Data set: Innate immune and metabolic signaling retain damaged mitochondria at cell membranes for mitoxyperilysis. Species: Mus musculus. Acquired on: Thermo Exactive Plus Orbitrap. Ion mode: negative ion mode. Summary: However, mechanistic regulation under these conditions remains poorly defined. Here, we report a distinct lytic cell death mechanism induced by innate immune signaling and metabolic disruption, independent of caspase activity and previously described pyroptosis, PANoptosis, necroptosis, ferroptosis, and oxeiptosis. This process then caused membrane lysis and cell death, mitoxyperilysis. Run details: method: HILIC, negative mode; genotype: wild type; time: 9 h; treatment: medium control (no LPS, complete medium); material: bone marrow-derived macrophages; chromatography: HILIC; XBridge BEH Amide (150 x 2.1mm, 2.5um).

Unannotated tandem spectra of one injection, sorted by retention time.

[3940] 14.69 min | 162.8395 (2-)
162.8392:100.0

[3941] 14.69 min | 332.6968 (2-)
110.8991:59.8 | 108.9020:100.0

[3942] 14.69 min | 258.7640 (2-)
110.8991:87.6 | 108.9019:100.0

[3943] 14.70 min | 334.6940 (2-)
112.8963:16.0 | 110.8991:100.0 | 108.9020:62.8

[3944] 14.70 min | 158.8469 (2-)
159.8453:0.7 | 158.8468:100.0

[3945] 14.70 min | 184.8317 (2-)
140.8968:100.0 | 125.8733:19.4 | 110.8991:90.9 | 108.9020:52.5 | 59.0133:3.8

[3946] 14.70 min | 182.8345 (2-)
138.9014:5.7 | 108.9020:100.0

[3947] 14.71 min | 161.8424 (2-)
161.8425:100.0 | 91.6320:0.5

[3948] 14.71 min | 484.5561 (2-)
112.8963:21.4 | 110.8991:100.0 | 108.9020:70.1

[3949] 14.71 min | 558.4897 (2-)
260.7614:5.5 | 258.7640:6.6 | 184.8317:4.8 | 112.8963:19.2 | 110.8991:100.0 | 108.9020:91.9

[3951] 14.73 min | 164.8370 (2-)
164.8363:100.0

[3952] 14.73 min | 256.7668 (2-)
108.9020:100.0

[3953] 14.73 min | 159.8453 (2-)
160.8422:31.1 | 159.8453:100.0

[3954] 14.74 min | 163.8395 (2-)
163.8397:100.0 | 147.0453:0.7

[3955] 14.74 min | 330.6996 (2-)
108.9020:100.0

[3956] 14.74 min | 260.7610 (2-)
112.8964:24.8 | 110.8991:100.0 | 108.9020:38.7

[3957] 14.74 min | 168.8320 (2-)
168.8325:100.0 | 126.9037:0.7

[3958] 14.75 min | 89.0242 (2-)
89.0243:100.0 | 87.0086:1.4 | 71.0134:2.6 | 59.0132:0.8

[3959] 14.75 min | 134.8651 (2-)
134.8655:100.0

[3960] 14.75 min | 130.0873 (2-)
130.0874:100.0 | 88.0403:1.0

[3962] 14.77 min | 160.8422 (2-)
160.8423:100.0

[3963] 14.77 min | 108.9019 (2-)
121.4623:1.5 | 119.4614:1.4 | 115.7047:1.4 | 115.1969:1.3 | 110.7549:1.4 | 108.9020:100.0 | 96.6696:1.4 | 84.8274:1.3 | 75.6110:1.4 | 66.0485:1.3 | 62.6426:1.4 | 57.3213:1.4 | 57.0453:1.4 | 53.7761:1.5

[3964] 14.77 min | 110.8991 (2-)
129.2977:1.0 | 128.0428:0.9 | 120.3511:0.8 | 110.8991:100.0 | 91.6337:1.3 | 90.5053:0.9 | 89.9866:0.9 | 84.4257:0.8 | 81.2671:0.8 | 72.9992:0.8 | 70.7731:0.9 | 66.2946:0.8 | 64.0344:0.8 | 53.8318:0.8

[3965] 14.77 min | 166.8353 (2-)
166.8352:100.0

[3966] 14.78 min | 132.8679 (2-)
132.8680:100.0

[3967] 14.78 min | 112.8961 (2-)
127.3769:0.9 | 123.7716:1.0 | 112.8963:100.0 | 95.6001:0.9 | 91.6334:3.0 | 86.9753:0.8 | 85.5926:0.7 | 85.0294:0.7 | 76.6209:0.8 | 74.8931:0.7 | 69.0340:2.2 | 68.9953:9.6 | 50.1278:0.6

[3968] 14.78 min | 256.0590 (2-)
237.9949:13.8 | 219.9835:100.0 | 219.8457:47.7 | 198.8068:8.1 | 134.8942:9.5 | 130.0873:14.9 | 119.0350:64.6 | 108.9020:91.5 | 101.0244:92.4 | 100.0404:66.7 | 92.9198:11.3 | 89.0241:11.5 | 71.0134:11.6 | 59.0133:86.4

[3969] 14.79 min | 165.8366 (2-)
165.8371:100.0 | 124.0073:1.3 | 106.9809:3.3 | 102.0560:1.2 | 80.9649:1.7 | 79.9571:5.6

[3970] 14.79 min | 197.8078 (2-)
197.8082:68.3 | 162.8393:100.0 | 160.8423:35.9 | 72.9428:4.9

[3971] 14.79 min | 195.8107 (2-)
195.8111:53.3 | 160.8423:100.0 | 152.0024:4.8 | 124.0074:6.8 | 72.9427:4.8 | 70.9457:4.8

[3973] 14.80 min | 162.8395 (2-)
162.8392:100.0

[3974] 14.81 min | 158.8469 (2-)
158.8468:100.0 | 97.0658:0.6

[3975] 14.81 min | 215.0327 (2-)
198.7711:8.9 | 197.1186:21.2 | 197.0562:9.8 | 171.1026:12.1 | 153.1285:57.8 | 142.7861:10.4 | 137.4850:10.7 | 113.0244:30.5 | 111.0815:12.5 | 110.1777:9.0 | 101.0245:15.0 | 89.0243:100.0 | 71.0135:71.2 | 59.0133:99.6

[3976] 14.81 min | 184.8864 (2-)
184.8867:18.3 | 140.8968:100.0 | 125.8733:20.7 | 110.8990:3.5 | 59.0133:4.3

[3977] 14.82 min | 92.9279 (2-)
93.0345:4.3 | 92.9279:100.0

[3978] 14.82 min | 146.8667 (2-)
146.8669:100.0 | 131.8667:1.3

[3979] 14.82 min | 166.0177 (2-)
166.0181:100.0 | 124.0075:4.1 | 106.9809:8.9 | 102.0561:2.8 | 80.9648:3.4 | 79.9571:13.8

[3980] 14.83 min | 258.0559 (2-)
221.9838:21.2 | 221.8427:4.1 | 177.9940:100.0 | 175.9783:22.5 | 130.0874:4.2 | 127.8737:23.5 | 124.8947:24.2 | 119.9157:3.4 | 119.0350:4.2 | 118.9078:10.6 | 110.8991:3.9 | 108.9019:4.0 | 59.0132:3.4

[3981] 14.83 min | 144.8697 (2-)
144.8698:100.0 | 129.8711:2.5 | 127.0402:0.5 | 101.0608:12.7 | 83.0500:9.9 | 74.9398:1.1 | 72.9427:2.5 | 59.0132:0.7

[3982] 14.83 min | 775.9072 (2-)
1535.2468:3.8 | 1457.4409:3.6 | 1070.8108:3.5 | 536.5015:9.3 | 498.9445:3.3 | 307.5057:3.1 | 290.0883:100.0 | 170.0461:4.0 | 154.0509:15.1 | 142.0509:5.6 | 138.0561:3.3 | 126.0560:6.7 | 113.0242:11.1 | 112.0403:3.5

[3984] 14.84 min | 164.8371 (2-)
164.8362:100.0

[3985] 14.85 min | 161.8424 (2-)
162.8391:17.6 | 161.8425:100.0

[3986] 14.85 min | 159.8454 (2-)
160.8422:25.3 | 159.8453:100.0

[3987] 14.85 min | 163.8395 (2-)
164.8359:5.4 | 163.8397:100.0

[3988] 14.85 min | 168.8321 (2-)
168.8326:100.0

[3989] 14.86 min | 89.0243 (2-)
89.0243:100.0 | 87.0088:2.9 | 71.0134:2.9 | 59.0133:0.7

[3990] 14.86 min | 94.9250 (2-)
94.9250:100.0 | 88.1524:0.5 | 84.3170:0.5

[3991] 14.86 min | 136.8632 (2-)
136.8629:100.0 | 93.0345:3.9 | 59.8608:0.5

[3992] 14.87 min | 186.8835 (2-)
186.8836:17.7 | 142.8937:100.0 | 127.8738:16.4 | 127.8703:13.8 | 125.0973:15.5 | 59.0133:4.6

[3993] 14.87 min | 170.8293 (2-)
170.8294:100.0 | 129.2723:0.6 | 128.9009:2.1 | 127.0766:4.4 | 126.8811:2.2 | 123.6151:0.6 | 119.3156:0.6 | 109.0659:0.7 | 87.9487:0.5 | 84.6794:0.6 | 80.5057:0.5 | 79.7102:0.6 | 78.5290:0.6 | 60.1232:0.6

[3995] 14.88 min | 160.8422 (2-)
160.8422:100.0

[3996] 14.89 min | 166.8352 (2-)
166.8347:100.0

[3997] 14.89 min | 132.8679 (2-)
132.8679:100.0 | 75.0084:1.0

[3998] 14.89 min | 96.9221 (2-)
96.9221:100.0

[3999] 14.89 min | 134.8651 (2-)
134.8655:100.0 | 75.0084:0.5

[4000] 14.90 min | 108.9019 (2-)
108.9020:100.0 | 103.3443:15.9 | 91.6340:27.2 | 71.4519:18.1 | 70.4582:14.1 | 66.5986:15.3 | 65.1214:17.6 | 57.5221:12.6

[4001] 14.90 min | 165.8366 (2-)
165.8370:100.0 | 106.9809:0.6 | 79.9570:2.3

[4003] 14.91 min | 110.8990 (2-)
119.6435:90.0 | 106.2809:86.8 | 102.1324:92.4 | 100.0188:100.0 | 99.8648:86.8 | 92.1873:90.0 | 87.3557:82.8 | 84.8970:79.5 | 83.0501:98.0 | 76.0979:76.4 | 74.7120:77.5 | 67.3152:76.4 | 66.8688:83.6 | 52.2187:75.9

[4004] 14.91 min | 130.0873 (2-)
143.2355:1.6 | 130.0874:100.0 | 112.0405:1.5 | 89.3504:1.4 | 88.0402:11.3 | 73.1339:1.5 | 68.0840:1.7 | 64.7733:1.2 | 58.0292:1.9 | 51.3387:1.5 | 50.8510:1.4 | 50.7429:1.1

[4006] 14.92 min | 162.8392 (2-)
162.8392:100.0
